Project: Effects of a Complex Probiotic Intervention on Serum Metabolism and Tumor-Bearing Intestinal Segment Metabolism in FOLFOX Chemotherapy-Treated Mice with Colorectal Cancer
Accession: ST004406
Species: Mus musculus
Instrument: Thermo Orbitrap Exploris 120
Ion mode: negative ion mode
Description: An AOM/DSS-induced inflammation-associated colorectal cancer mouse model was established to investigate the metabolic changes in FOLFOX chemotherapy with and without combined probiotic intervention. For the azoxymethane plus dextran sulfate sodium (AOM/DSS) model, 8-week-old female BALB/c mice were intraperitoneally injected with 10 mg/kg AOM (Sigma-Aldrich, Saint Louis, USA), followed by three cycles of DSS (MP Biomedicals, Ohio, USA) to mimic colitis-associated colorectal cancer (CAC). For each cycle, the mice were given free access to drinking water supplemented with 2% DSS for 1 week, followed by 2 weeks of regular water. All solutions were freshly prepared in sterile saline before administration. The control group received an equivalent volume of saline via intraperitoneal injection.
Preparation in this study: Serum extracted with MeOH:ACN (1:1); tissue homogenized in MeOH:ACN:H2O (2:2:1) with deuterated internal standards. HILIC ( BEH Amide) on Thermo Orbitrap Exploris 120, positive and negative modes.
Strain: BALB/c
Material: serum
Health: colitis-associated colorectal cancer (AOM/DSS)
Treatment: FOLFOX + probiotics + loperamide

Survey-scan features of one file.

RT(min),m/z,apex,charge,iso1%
4.11,288.949,2.1e6,-,-
4.13,194.927,1.0e8,-,-
4.13,96.960,8.5e7,-,-
4.13,196.922,9.0e6,-,-
4.13,98.955,3.8e6,-,-
4.13,89.024,2.3e6,1,4
4.13,216.909,2.3e6,-,-
4.14,174.937,2.7e6,-,-
4.17,252.914,3.5e6,-,-
4.17,270.938,2.7e6,-,-
4.18,288.949,5.2e6,-,-
4.18,133.014,5.1e6,1,4
4.21,129.019,3.8e6,1,6
4.22,173.009,9.9e6,1,7
4.81,191.019,1.0e7,1,7
5.16,235.953,2.1e6,-,-
5.17,194.905,2.3e6,-,-
